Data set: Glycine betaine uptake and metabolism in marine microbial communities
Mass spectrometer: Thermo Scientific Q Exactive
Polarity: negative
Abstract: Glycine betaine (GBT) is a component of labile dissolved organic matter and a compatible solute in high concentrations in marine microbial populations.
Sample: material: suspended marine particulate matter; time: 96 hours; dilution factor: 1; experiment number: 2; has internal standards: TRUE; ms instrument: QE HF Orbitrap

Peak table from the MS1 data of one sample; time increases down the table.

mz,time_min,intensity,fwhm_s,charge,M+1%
112.0392,18.18,1.8e5,8,-,-
164.0820,18.18,1.7e5,6,-,-
174.0665,18.18,1.7e5,9,-,-
100.0028,18.18,1.6e5,8,-,-
129.0295,18.18,1.5e5,8,-,-
204.0886,18.18,1.2e5,8,-,-
158.0462,18.18,1.1e5,8,-,-
211.0731,18.18,1.1e5,12,-,-
174.0777,18.18,1.1e5,8,-,-
243.0999,18.18,1.0e5,9,-,-
60.9787,18.19,2.1e5,7,-,-
228.0888,18.19,2.1e5,25,-,-
89.0132,18.19,1.8e5,9,-,-
188.0570,18.19,1.6e5,7,-,-
61.0091,18.19,1.5e5,19,-,-
112.9980,18.19,1.3e5,25,-,-
225.0889,18.19,1.2e5,8,-,-
160.0620,18.19,1.2e5,8,-,-
183.0669,18.21,1.8e5,8,-,-
134.9808,18.21,1.0e5,5,-,-
76.9687,18.21,8.9e4,5,-,-
61.0268,18.22,3.3e5,23,-,-
248.9220,18.24,1.1e5,10,-,-
128.0342,18.24,9.9e4,10,-,-
232.9235,18.24,7.9e4,8,-,-
129.0910,18.25,1.4e5,13,-,-
346.8770,18.25,1.2e5,7,-,-
60.9566,18.27,3.8e5,10,-,-
286.8886,18.27,1.2e5,8,-,-
245.9135,18.29,9.2e4,4,-,-
119.0603,18.32,1.3e5,11,-,-
88.0027,18.32,1.3e5,7,-,-
132.9832,18.33,4.2e5,69,-,-
122.9663,18.35,1.1e5,17,-,-
61.0050,18.40,2.4e5,17,-,-
199.1696,18.41,1.1e5,10,-,-
60.9787,18.43,2.0e5,11,-,-
60.9566,18.44,2.5e5,13,-,-
265.9101,18.46,1.6e5,59,-,-
129.0910,18.46,1.5e5,11,-,-
175.0616,18.48,8.4e5,4,-,-
171.0667,18.48,8.3e5,4,-,-
157.0510,18.48,7.6e5,4,-,-
118.0399,18.48,7.3e5,4,-,-
107.0239,18.48,6.9e5,4,-,-
123.0552,18.48,6.7e5,4,-,-
162.0664,18.48,6.6e5,4,-,-
133.0508,18.48,6.6e5,4,-,-
108.0190,18.48,5.7e5,8,-,-
61.0033,18.48,5.4e5,8,-,-
149.0457,18.48,4.7e5,7,-,-
177.0773,18.48,4.5e5,15,-,-
161.0459,18.48,4.4e5,8,-,-
144.0556,18.48,3.9e5,14,-,-
67.0289,18.48,2.8e5,9,-,-
140.0455,18.48,2.8e5,5,-,-
138.0299,18.48,2.7e5,6,-,-
113.0344,18.48,2.7e5,22,-,-
178.0615,18.48,2.4e5,12,-,-
188.0570,18.48,2.3e5,14,-,-
228.0887,18.48,2.1e5,9,-,-
117.0187,18.48,1.9e5,52,-,-
72.9919,18.48,1.5e5,12,-,-
72.0078,18.49,2.1e5,91,-,-
134.9808,18.49,1.1e5,9,-,-
214.0792,18.51,1.3e5,8,-,-
253.9024,18.51,1.2e5,11,-,-
286.8883,18.51,1.2e5,7,-,-
88.0028,18.51,1.0e5,7,-,-
112.9980,18.51,1.0e5,9,-,-
61.0269,18.54,2.9e5,15,-,-
244.9033,18.54,1.3e5,8,-,-
339.9038,18.54,1.3e5,10,-,-
123.9009,18.54,1.3e5,19,-,-
304.9203,18.55,1.2e5,9,-,-
118.0398,18.57,6.5e5,6,-,-
175.0617,18.57,6.3e5,6,-,-
110.0347,18.57,4.4e5,9,-,-
121.0395,18.57,4.0e5,6,-,-
227.8852,18.57,2.1e5,17,-,-
101.0232,18.57,1.2e5,23,-,-
100.0028,18.57,1.1e5,10,-,-
222.9294,18.57,8.8e4,13,-,-
205.1592,18.58,1.9e5,68,-,-
236.9145,18.58,1.3e5,8,-,-
61.0173,18.60,5.5e5,6,-,-
156.9421,18.60,3.3e5,68,-,-
115.0389,18.60,1.9e5,25,-,-
138.0186,18.60,1.3e5,20,-,-
190.9742,18.62,9.4e4,4,-,-
203.9283,18.63,1.5e5,11,-,-
159.0667,18.65,7.8e5,4,-,-
82.0398,18.65,7.5e5,8,-,-
107.0239,18.65,7.2e5,4,-,-
95.0238,18.65,6.9e5,4,-,-
108.0191,18.65,6.7e5,4,-,-
171.0668,18.65,6.7e5,4,-,-
124.0505,18.65,6.3e5,4,-,-
175.0617,18.65,6.1e5,4,-,-
162.0663,18.65,6.0e5,4,-,-
65.9972,18.65,5.2e5,8,-,-
149.0458,18.65,5.1e5,8,-,-
93.0082,18.65,4.8e5,15,-,-
121.0396,18.65,4.4e5,4,-,-
137.0346,18.65,3.5e5,8,-,-
178.0614,18.65,2.5e5,7,-,-
76.0027,18.65,2.5e5,19,-,-
84.0078,18.65,1.9e5,17,-,-
191.0568,18.65,1.9e5,13,-,-
100.0392,18.65,1.9e5,17,-,-
94.0286,18.65,1.7e5,24,-,-
225.0889,18.65,1.4e5,9,-,-
204.0886,18.65,1.2e5,8,-,-
138.0298,18.66,2.1e5,19,-,-
214.0802,18.66,2.1e5,29,-,-
63.9994,18.66,1.5e5,13,-,-
60.8694,18.68,6.5e5,13,-,-
101.0343,18.68,1.1e5,8,-,-
61.0036,18.69,2.8e5,25,-,-
140.0454,18.71,2.4e5,7,-,-
96.0079,18.71,1.9e5,22,-,-
205.0725,18.76,1.4e5,7,-,-
105.9347,18.76,1.2e5,24,-,-
166.0534,18.76,1.1e5,18,-,-
141.0004,18.76,7.6e4,7,-,-
61.0165,18.77,7.7e5,8,-,-
90.0085,18.77,5.8e5,8,-,-
214.9332,18.77,1.4e5,36,-,-
171.1382,18.77,1.4e5,33,-,-
89.0231,18.77,8.0e4,6,-,-
256.9109,18.79,1.8e5,58,-,-
101.0231,18.80,1.2e5,14,-,-
162.9591,18.80,1.1e5,6,-,-
191.0932,18.82,1.2e5,9,-,-
107.0357,18.84,8.2e5,6,-,-
61.0367,18.84,1.5e5,11,-,-
96.9588,18.85,6.6e5,7,-,-
160.0620,18.85,2.0e5,8,-,-
210.0780,18.85,1.9e5,15,-,-
152.0455,18.85,1.4e5,8,-,-
164.0820,18.85,1.3e5,14,-,-
193.0724,18.85,1.3e5,9,-,-
137.0457,18.85,1.3e5,10,-,-
183.0668,18.85,1.2e5,7,-,-
60.9567,18.87,2.7e5,45,-,-
108.0555,18.87,1.3e5,6,-,-
102.0548,18.88,1.2e5,10,-,-
227.8811,18.90,2.2e5,30,-,-
134.9808,18.90,1.1e5,7,-,-
69.0081,18.91,2.0e5,8,-,-
165.0185,18.91,1.3e5,26,-,-
127.0501,18.91,1.1e5,8,-,-
120.0555,18.95,6.4e5,6,-,-
146.0713,18.95,3.0e5,8,-,-
76.9867,18.95,1.9e5,7,-,-
164.0456,18.95,1.7e5,11,-,-
134.0713,18.95,1.6e5,12,-,-
165.0773,18.95,1.6e5,27,-,-
101.0343,18.96,1.3e5,11,-,-
117.0182,18.96,8.1e4,8,-,-
112.9980,18.99,1.0e5,10,-,-
289.8974,18.99,9.0e4,8,-,-
315.8837,19.01,9.0e4,6,-,-
61.0367,19.02,1.8e5,7,-,-
339.9042,19.02,1.5e5,47,-,-
214.9333,19.06,1.2e5,24,-,-
160.0619,19.07,1.5e5,17,-,-
266.9092,19.07,1.2e5,11,-,-
129.0910,19.09,1.5e5,30,-,-
60.8695,19.10,8.4e5,16,-,-
61.1145,19.10,8.4e5,18,-,-
96.0079,19.10,1.7e5,31,-,-
98.0347,19.10,1.3e5,5,-,-
105.0446,19.12,6.8e5,4,-,-
130.0400,19.12,6.5e5,4,-,-
61.0269,19.12,3.6e5,25,-,-
89.0133,19.12,1.8e5,9,-,-
60.9789,19.13,2.6e5,44,-,-
135.0553,19.13,1.7e5,33,-,-
253.9025,19.15,1.6e5,8,-,-
134.9808,19.17,1.4e5,29,-,-
157.0511,19.20,6.4e5,26,-,-
96.0555,19.20,2.1e5,11,-,-
82.0286,19.21,8.4e5,7,-,-
107.0239,19.21,6.4e5,5,-,-
108.0192,19.21,6.2e5,4,-,-
95.0239,19.21,5.8e5,5,-,-
65.9972,19.21,5.2e5,5,-,-
69.0081,19.21,5.0e5,13,-,-
124.0505,19.21,4.8e5,8,-,-
76.9867,19.21,4.6e5,6,-,-
99.0188,19.21,4.2e5,4,-,-
134.0713,19.21,2.6e5,19,-,-
140.0455,19.21,2.5e5,30,-,-
146.0349,19.21,2.3e5,16,-,-
150.0299,19.21,1.9e5,46,-,-
94.0286,19.21,1.9e5,46,-,-
100.0392,19.21,1.7e5,53,-,-
228.0886,19.21,1.6e5,27,-,-
151.0503,19.21,1.4e5,12,-,-
162.0775,19.21,9.4e4,8,-,-
286.8887,19.24,1.2e5,11,-,-
60.9666,19.26,7.9e5,5,-,-
239.1051,19.26,9.5e4,11,-,-
152.0456,19.31,2.9e5,35,-,-
110.0429,19.31,2.0e5,34,-,-
135.0301,19.31,1.5e5,6,-,-
114.9351,19.31,1.5e5,51,-,-
61.0033,19.32,3.4e5,14,-,-
75.9933,19.32,3.3e5,168,-,-
61.0098,19.32,2.0e5,25,-,-
191.0933,19.34,1.6e5,11,-,-
127.0501,19.34,1.6e5,15,-,-
112.9980,19.34,1.2e5,15,-,-
204.0886,19.34,1.2e5,14,-,-
253.9025,19.35,1.4e5,10,-,-
80.0105,19.35,1.1e5,13,-,-
227.8844,19.37,2.1e5,14,-,-
60.9737,19.37,1.4e5,20,-,-
108.0384,19.39,1.6e5,17,-,-
63.9994,19.39,1.5e5,12,-,-
101.0232,19.39,1.3e5,36,-,-
158.0463,19.39,1.3e5,16,-,-
203.9283,19.40,1.3e5,7,-,-
123.9008,19.40,1.2e5,14,-,-
130.0399,19.42,6.7e5,18,-,-
177.0774,19.42,4.2e5,30,-,-
121.0396,19.42,4.2e5,20,-,-
187.0618,19.42,4.2e5,7,-,-
160.0507,19.42,2.9e5,36,-,-
89.0132,19.42,2.8e5,8,-,-
174.0665,19.42,2.1e5,30,-,-
188.0570,19.42,2.1e5,18,-,-
205.0726,19.42,1.5e5,18,-,-
117.0184,19.42,1.5e5,16,-,-
185.0824,19.42,1.4e5,25,-,-
119.0603,19.42,1.4e5,21,-,-
92.0323,19.42,1.0e5,8,-,-
100.0028,19.43,1.2e5,26,-,-
304.9201,19.45,8.5e4,8,-,-
118.0399,19.46,7.5e5,29,-,-
121.0508,19.46,7.2e5,32,-,-
90.0085,19.46,5.9e5,11,-,-
93.0081,19.46,4.3e5,9,-,-
119.0239,19.46,3.6e5,8,-,-
133.0396,19.46,2.9e5,17,-,-
184.0621,19.46,2.0e5,21,-,-
183.0669,19.46,1.6e5,9,-,-
210.0781,19.46,1.6e5,30,-,-
190.9741,19.46,1.4e5,9,-,-
165.0773,19.46,9.6e4,6,-,-
89.0231,19.46,8.7e4,10,-,-
238.9484,19.48,2.5e5,50,-,-
249.9701,19.48,1.5e5,8,-,-
214.9332,19.48,1.4e5,59,-,-
203.9281,19.50,1.4e5,5,-,-
120.0192,19.51,1.5e5,17,-,-
186.0778,19.54,4.0e5,4,-,-
227.8808,19.54,2.2e5,41,-,-
165.0185,19.54,1.5e5,29,-,-
66.0085,19.56,8.4e5,7,-,-
125.0344,19.56,4.6e5,6,-,-
110.0348,19.56,4.3e5,6,-,-
111.0552,19.56,4.2e5,5,-,-
189.0775,19.56,4.1e5,5,-,-
161.0459,19.56,3.2e5,21,-,-
61.0266,19.56,2.5e5,8,-,-
69.0081,19.56,2.5e5,10,-,-
146.0350,19.56,2.4e5,15,-,-
94.0034,19.56,1.9e5,12,-,-
127.0501,19.56,1.5e5,15,-,-
138.0186,19.56,1.4e5,29,-,-
112.0392,19.56,1.2e5,9,-,-
244.9034,19.57,1.2e5,19,-,-
61.0093,19.62,1.7e5,10,-,-
315.8834,19.62,1.1e5,12,-,-
61.0268,19.64,2.8e5,25,-,-
61.0044,19.64,2.4e5,23,-,-
256.9109,19.64,2.2e5,28,-,-
141.0005,19.64,8.9e4,4,-,-
133.9841,19.65,1.2e5,10,-,-
304.9203,19.65,1.0e5,6,-,-
60.9739,19.67,1.7e5,19,-,-
61.0020,19.68,7.6e5,8,-,-
191.0932,19.68,1.3e5,6,-,-
108.0385,19.68,8.9e4,8,-,-
253.9025,19.70,1.6e5,14,-,-
60.9573,19.72,3.1e5,8,-,-
193.0722,19.72,8.5e4,8,-,-
123.9009,19.73,1.5e5,17,-,-
63.9994,19.73,1.5e5,4,-,-
60.9788,19.75,2.5e5,13,-,-
67.0289,19.75,2.4e5,31,-,-
286.8883,19.76,1.7e5,14,-,-
236.9146,19.76,1.1e5,13,-,-
61.0166,19.78,7.2e5,4,-,-
190.9742,19.78,1.7e5,35,-,-
138.0186,19.81,1.5e5,5,-,-
96.9685,19.83,2.1e5,15,-,-
222.9296,19.83,9.8e4,12,-,-
171.0667,19.84,5.8e5,9,-,-
146.0350,19.84,1.9e5,14,-,-
174.0664,19.84,1.6e5,6,-,-
179.0566,19.84,1.5e5,21,-,-
128.0341,19.84,1.4e5,6,-,-
204.0887,19.84,1.3e5,5,-,-
115.0137,19.84,1.2e5,21,-,-
210.0780,19.84,1.2e5,10,-,-
203.0934,19.84,1.1e5,5,-,-
176.0457,19.84,1.1e5,6,-,-
123.0188,19.86,1.9e5,29,-,-
98.0347,19.86,1.5e5,12,-,-
161.0824,19.87,1.2e5,10,-,-
66.0085,19.89,6.4e5,7,-,-
107.0239,19.89,5.0e5,9,-,-
65.9972,19.89,3.7e5,25,-,-
76.0027,19.89,2.9e5,7,-,-
140.0455,19.89,2.1e5,20,-,-
110.0429,19.89,1.7e5,7,-,-
164.0819,19.89,1.3e5,7,-,-
104.0242,19.89,1.3e5,9,-,-
244.9034,19.89,1.2e5,10,-,-
200.0572,19.89,1.1e5,7,-,-
129.0294,19.89,9.5e4,12,-,-
172.0507,19.89,8.3e4,6,-,-
84.0191,19.90,1.8e5,24,-,-
191.0567,19.90,1.4e5,10,-,-
225.0892,19.90,1.4e5,8,-,-
60.8695,19.94,6.6e5,8,-,-
61.0367,19.94,1.7e5,6,-,-
114.9350,19.94,1.5e5,28,-,-
110.0235,19.94,1.2e5,20,-,-
285.9062,19.94,9.1e4,6,-,-
61.0011,19.95,7.6e5,6,-,-
227.8834,19.95,2.1e5,17,-,-
253.9025,19.95,1.7e5,19,-,-
88.0027,19.95,1.2e5,16,-,-
61.0269,19.97,3.0e5,13,-,-
117.0187,19.97,1.1e5,16,-,-
178.0615,19.98,1.2e5,11,-,-
118.0399,20.00,6.6e5,14,-,-
90.0085,20.00,4.5e5,8,-,-
116.0242,20.00,2.7e5,9,-,-
94.0286,20.00,2.3e5,8,-,-
138.0298,20.00,2.0e5,13,-,-
135.0301,20.00,1.7e5,10,-,-
191.0931,20.00,1.6e5,16,-,-
205.0725,20.00,1.4e5,7,-,-
339.9043,20.06,1.4e5,8,-,-
105.9346,20.06,8.7e4,8,-,-
227.8791,20.08,1.7e5,23,-,-
120.0191,20.08,1.7e5,8,-,-
156.0558,20.08,1.4e5,10,-,-
188.0570,20.08,1.2e5,8,-,-
185.0824,20.08,1.0e5,8,-,-
112.9980,20.08,9.9e4,7,-,-
72.0078,20.09,2.0e5,36,-,-
201.0776,20.09,1.6e5,18,-,-
112.0392,20.09,1.0e5,9,-,-
133.9840,20.11,1.2e5,22,-,-
69.0081,20.12,3.2e5,12,-,-
139.0502,20.12,2.0e5,33,-,-
127.0501,20.12,1.7e5,18,-,-
193.0724,20.12,1.6e5,6,-,-
210.0781,20.12,1.5e5,10,-,-
160.0619,20.12,1.2e5,8,-,-
200.0936,20.12,1.1e5,17,-,-
98.0347,20.12,1.1e5,13,-,-
146.0542,20.12,8.8e4,6,-,-
164.0821,20.16,1.4e5,10,-,-
171.1382,20.17,1.7e5,59,-,-
165.0773,20.17,1.6e5,11,-,-
135.9441,20.17,1.6e5,12,-,-
61.0041,20.19,4.7e5,7,-,-
129.0910,20.20,1.3e5,8,-,-
128.0341,20.20,9.7e4,10,-,-
60.8695,20.22,6.0e5,15,-,-
63.9994,20.22,1.4e5,8,-,-
61.0170,20.23,6.7e5,6,-,-
272.9242,20.23,2.0e5,61,-,-
100.0028,20.23,1.6e5,26,-,-
249.9700,20.23,1.4e5,41,-,-
89.0132,20.23,1.4e5,10,-,-
346.8769,20.23,1.1e5,5,-,-
123.9009,20.25,1.0e5,18,-,-
129.0547,20.25,9.3e4,14,-,-
76.9867,20.27,1.6e5,17,-,-
100.0392,20.28,1.6e5,48,-,-
179.0565,20.30,1.8e5,18,-,-
76.0027,20.30,1.3e5,7,-,-
80.0105,20.31,1.4e5,13,-,-
173.0823,20.33,2.1e5,45,-,-
117.0190,20.33,1.7e5,4,-,-
120.0191,20.33,1.7e5,11,-,-
108.0384,20.33,1.3e5,12,-,-
88.0027,20.33,1.3e5,18,-,-
135.0665,20.33,1.1e5,12,-,-
135.0553,20.33,1.1e5,9,-,-
158.0462,20.33,9.9e4,8,-,-
198.0778,20.36,3.2e5,11,-,-
